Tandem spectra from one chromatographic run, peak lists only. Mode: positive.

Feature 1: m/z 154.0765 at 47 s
87.031 1
96.034 12
104.891 3
105.039 38
115.006 4
123.038 5
125.054 12
125.960 3
133.021 7
134.060 11
135.944 5
143.048 4
151.024 17
154.075 100

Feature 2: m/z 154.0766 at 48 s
87.029 14
96.033 13
105.038 24
113.945 3
114.045 25
115.005 5
118.094 4
125.052 19
133.019 5
134.055 8
136.039 4
141.051 4
151.028 9
152.031 3
154.076 100

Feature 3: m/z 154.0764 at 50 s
96.032 8
105.039 29
113.996 2
114.044 3
115.000 4
116.008 2
117.011 4
118.094 5
125.000 3
125.055 7
125.963 3
126.061 3
133.018 5
134.061 9
135.048 5
136.106 9
137.036 5
137.106 4
144.026 8
145.071 3
151.027 8
154.075 100

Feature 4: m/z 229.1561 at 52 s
95.090 5
104.029 2
142.048 5
149.937 2
156.081 7
158.114 5
162.063 11
171.017 5
186.931 6
207.034 9
209.045 4
211.140 3
219.185 1
229.158 100

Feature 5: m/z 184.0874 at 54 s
95.048 10
97.967 4
102.090 10
106.963 18
113.035 15
117.039 42
126.043 59
126.877 4
130.985 10
135.050 33
146.064 15
154.077 17
159.971 29
160.971 13
163.025 2
165.156 12
167.095 7
184.086 100

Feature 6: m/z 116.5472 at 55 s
100.091 42
105.040 100

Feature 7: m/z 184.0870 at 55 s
97.994 6
113.038 11
117.039 47
117.058 10
126.044 54
135.044 11
137.011 4
141.956 8
159.968 25
162.006 5
177.977 12
179.978 5
184.085 100

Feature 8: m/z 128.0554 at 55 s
87.026 15
96.032 43
96.095 12
98.998 14
105.040 79
111.043 22
114.044 100
115.008 30
117.052 26

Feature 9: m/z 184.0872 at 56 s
97.969 11
104.032 25
117.039 83
117.989 10
126.045 100
131.970 3
135.048 10
138.180 20
154.077 25
159.972 29
177.983 9
184.087 78

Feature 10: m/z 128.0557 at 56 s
96.032 49
105.040 68
109.991 15
114.042 100

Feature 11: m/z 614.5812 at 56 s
112.991 35
154.075 100
156.074 26
171.040 18
226.916 15
250.926 23
322.914 29
328.894 10
333.897 17
369.866 17
372.969 16
374.431 6
375.273 14
449.992 12
456.146 14
481.155 14
511.096 23
547.530 75
549.522 13
556.500 16
567.075 11
580.029 13

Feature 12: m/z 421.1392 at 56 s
157.087 43
158.094 15
173.047 20
182.993 16
191.060 38
193.055 70
209.066 28
211.063 79
217.107 21
224.139 20
229.158 63
237.062 19
241.027 17
259.046 30
268.023 17
287.043 60
289.063 17
290.088 27
296.297 16
305.054 100
378.207 20
421.136 43

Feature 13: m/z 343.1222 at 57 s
116.073 10
159.127 10
175.026 7
187.066 11
189.047 18
191.061 30
191.795 4
196.213 7
207.057 9
209.022 11
209.072 40
216.145 7
227.040 71
228.042 11
229.027 29
234.991 8
247.038 9
247.075 7
249.098 9
307.142 100
309.150 4
315.186 5

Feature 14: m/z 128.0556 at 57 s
96.032 16
96.994 9
99.080 6
101.010 5
105.038 57
114.046 100
115.006 31

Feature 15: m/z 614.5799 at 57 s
133.015 28
154.073 34
171.033 18
191.051 20
215.036 17
228.904 42
259.933 18
308.149 44
332.110 28
424.962 43
428.967 20
443.051 18
449.306 33
523.934 18
547.530 100
547.686 25
550.205 25
550.874 18
556.535 23
561.086 16
564.964 23
576.243 16

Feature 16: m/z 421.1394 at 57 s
173.036 12
191.060 22
193.054 11
209.071 19
211.067 28
211.111 25
212.073 17
217.104 31
219.049 11
229.159 13
238.953 10
241.037 60
242.042 12
259.048 24
270.089 17
287.039 38
288.915 10
289.105 10
305.054 100
305.088 19
307.058 15
421.134 25

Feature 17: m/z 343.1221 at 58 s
170.115 10
171.035 6
191.063 30
192.066 6
209.026 13
209.069 8
209.115 10
210.040 8
210.071 8
213.131 9
221.068 6
227.035 60
228.038 7
229.034 9
245.049 10
246.048 7
249.103 11
272.087 10
297.162 7
307.142 100
308.154 8
343.122 26

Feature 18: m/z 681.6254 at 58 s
105.039 6
154.074 100
159.089 9
171.053 6
173.046 8
209.065 10
242.064 8
307.141 23
431.971 6
437.963 8
472.945 6
502.466 7
521.238 8
545.956 11
547.026 6
547.534 55
548.532 12
556.535 13
557.038 7
614.573 14
615.069 11
617.763 6

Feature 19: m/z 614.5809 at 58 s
112.991 13
154.076 86
192.062 10
213.075 11
219.133 16
306.901 18
307.143 23
433.936 12
456.941 17
496.231 15
503.932 11
505.694 15
507.534 14
525.084 15
547.534 100
547.631 12
547.656 15
548.034 19
556.553 15
557.044 15
565.952 16
614.573 12

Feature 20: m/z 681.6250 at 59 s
153.861 10
154.076 100
155.077 15
171.032 15
191.059 10
307.146 48
317.023 6
415.476 6
448.917 7
457.995 7
460.074 6
547.529 56
547.715 10
548.027 15
548.547 11
549.526 10
550.890 5
556.536 9
557.032 12
614.586 13
677.997 7
679.137 6

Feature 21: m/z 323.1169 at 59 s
131.000 19
157.083 9
174.057 18
205.023 32
205.106 20
207.027 64
208.037 15
209.008 15
210.078 50
237.065 19
242.917 10
277.056 20
304.905 26
305.238 18
307.133 12
321.175 25
323.119 100

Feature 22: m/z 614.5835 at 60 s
115.006 18
154.077 100
245.075 25
304.088 21
327.034 13
346.999 42
356.113 18
370.167 22
370.969 15
383.074 11
412.940 17
440.489 26
454.515 21
478.213 15
482.070 15
547.240 16
547.542 94
547.865 10
550.048 11
551.458 10
556.510 17
588.667 11

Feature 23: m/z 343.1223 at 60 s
173.049 49
174.056 7
189.068 16
191.062 16
201.086 22
209.027 15
209.070 46
227.034 75
229.032 44
247.047 20
249.103 15
286.084 24
307.144 100
310.832 5
316.944 7
326.177 29
327.205 8
341.267 43
343.121 82

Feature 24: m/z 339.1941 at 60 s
146.063 27
146.149 3
159.089 9
188.070 97
189.071 11
203.099 3
205.059 2
205.098 100
205.150 5
206.103 14
207.121 3
221.083 6
257.258 6
268.129 3
287.839 2
291.166 4
326.970 6
337.102 9

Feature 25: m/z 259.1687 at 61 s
95.085 9
133.031 7
158.120 6
173.048 7
173.063 7
191.062 20
193.043 10
209.070 7
210.067 8
213.159 7
216.154 6
237.062 23
259.165 100

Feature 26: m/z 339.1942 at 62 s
146.060 11
159.093 13
169.111 4
170.061 4
188.070 100
189.072 8
197.110 3
205.097 79
205.137 7
205.192 2
205.211 3
206.099 7
271.966 6
290.156 7
321.315 5
337.097 3

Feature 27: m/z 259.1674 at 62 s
158.122 13
171.029 9
180.051 20
191.060 28
192.062 10
207.059 9
216.065 9
219.045 14
221.063 8
237.061 42
237.096 9
241.148 8
259.166 100

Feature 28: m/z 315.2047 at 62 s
121.022 15
123.077 32
139.034 11
149.063 27
165.056 18
201.126 38
210.900 13
219.145 15
235.147 37
249.069 19
252.178 17
258.081 10
259.918 28
269.083 19
272.192 23
281.160 16
293.150 55
296.923 26
298.139 10
298.179 100
299.179 48
313.115 23

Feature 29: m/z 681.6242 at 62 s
110.975 13
141.057 17
154.075 100
155.079 19
171.029 14
191.055 19
209.075 22
249.923 15
307.152 14
335.941 13
355.331 16
392.991 17
426.835 19
489.556 15
547.531 80
547.572 17
548.034 16
556.528 30
557.032 16
565.948 12
597.951 13
614.583 70

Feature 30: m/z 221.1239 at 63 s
105.037 8
125.065 11
131.005 8
133.087 8
134.060 3
151.032 8
154.075 100
159.016 3
164.049 8
171.037 6
180.950 8
184.971 8
186.094 4
203.074 8
210.067 8

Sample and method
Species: Homo sapiens
MS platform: maXis
Material: facial skin swab
Extract: ethanol-water 1:1
Clinical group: healthy
Method: C18 reverse phase, ESI positive, maXis
Dataset: Shiseido skin samples
